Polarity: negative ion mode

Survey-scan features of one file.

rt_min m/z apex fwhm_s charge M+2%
3.21 600.084 1.0e1 3 - -
3.22 161.084 4.5e1 3 - -
3.22 565.027 2.4e1 3 - -
3.22 108.023 1.8e1 3 - -
3.22 145.941 8.1e0 4 - -
3.22 117.933 7.6e0 6 - -
3.23 135.046 4.3e1 3 - -
3.23 162.986 8.1e0 4 - -
3.24 479.049 1.0e1 3 - -
3.25 406.031 8.1e0 6 - -
3.26 116.074 1.8e1 3 - -
3.26 514.153 4.7e1 3 - -
3.26 209.050 2.2e1 4 - -
3.28 162.897 8.1e0 6 - -
3.30 152.904 9.1e0 6 - -
3.31 388.073 4.5e1 5 - -
3.31 767.159 1.8e1 3 - -
3.31 776.236 1.4e1 3 - -
3.31 832.063 1.3e1 4 - -
3.31 399.101 9.2e0 5 - -
3.32 785.137 2.7e1 9 - -
3.33 206.971 1.6e1 3 - -
3.34 784.149 6.6e1 9 - -
3.34 146.938 1.3e1 4 - -
3.35 380.042 6.0e1 4 - -
3.36 116.931 3.7e1 30 - -
3.38 565.035 1.2e1 2 - -
3.39 562.072 4.8e1 3 - -
3.39 226.879 2.7e1 5 - -
3.40 642.984 6.9e1 4 1 -
3.40 972.163 5.1e1 2 - -
3.40 1491.205 4.7e1 3 - -
3.40 966.132 4.6e1 3 - -
3.41 545.016 7.6e1 4 - -
3.41 997.081 4.8e1 3 - -
3.41 609.112 3.9e1 2 - -
3.41 821.169 3.5e1 3 - -
3.41 641.076 3.2e1 4 - -
3.42 813.147 6.8e1 3 - -
3.42 241.005 6.3e1 3 - -
3.42 274.997 4.9e1 3 - -
3.42 450.451 4.2e1 3 - -
3.42 1093.079 4.0e1 4 - -
3.42 247.844 2.9e1 4 - -
3.42 502.985 2.1e1 3 - -
3.42 115.921 1.4e1 5 - -
3.42 477.038 6.8e1 4 - -
3.42 461.040 5.3e1 4 - -
3.42 450.268 5.1e1 3 - -
3.42 345.915 4.3e1 3 - -
3.42 358.031 2.5e1 5 - -
3.42 914.144 2.3e1 3 - -
3.42 1017.032 2.3e1 3 - -
3.43 568.981 7.3e1 4 - -
3.43 800.045 2.8e1 3 - -
3.44 517.027 6.8e1 4 - -
3.44 516.037 4.5e1 3 - -
3.44 152.897 3.5e1 4 - -
3.44 541.973 3.0e1 5 - -
3.44 543.991 2.8e1 4 - -
3.45 470.024 7.0e1 2 - -
3.45 208.039 3.2e1 3 - -
3.48 784.140 4.5e1 6 - -
3.48 551.181 2.2e1 4 - -
3.49 267.095 3.8e1 4 - -
3.50 160.042 4.2e1 3 - -
3.51 975.365 3.3e1 4 - -
3.51 162.981 1.2e1 5 - -
3.52 1019.370 4.5e1 2 - -
3.52 1020.351 2.5e1 3 - -
3.53 183.014 1.8e1 6 - -
3.53 487.008 1.5e1 5 - -
3.54 103.922 1.7e1 7 - -
3.54 193.051 1.3e1 5 - -
3.54 262.855 7.1e0 4 - -
3.55 771.197 1.5e1 5 - -
3.55 531.049 1.3e1 4 - -
3.57 464.056 2.6e1 5 - -
3.57 829.263 1.1e1 5 - -
3.58 323.142 5.0e1 4 - -
3.58 784.151 3.4e1 3 - -
3.58 183.018 1.8e1 4 - -
3.59 135.044 1.4e1 4 - -
3.59 396.136 1.6e1 4 - -
3.59 178.984 1.2e1 4 - -
3.60 102.951 2.0e1 21 - -
3.60 909.294 7.1e0 4 - -
3.62 901.260 5.0e1 5 1 -
3.63 784.162 3.4e1 4 - -
3.63 593.175 9.1e0 3 - -
3.64 134.989 1.4e1 6 - -
3.64 146.939 1.2e1 11 - -
3.64 1133.302 2.5e1 4 - -
3.66 451.059 2.3e1 3 - -
3.66 183.015 1.8e1 7 - -
3.68 581.174 4.2e1 4 - -
3.68 343.055 1.9e1 4 - -
3.68 151.041 1.1e1 5 - -
3.69 473.102 2.0e1 4 - -
3.69 159.896 8.1e0 4 - -
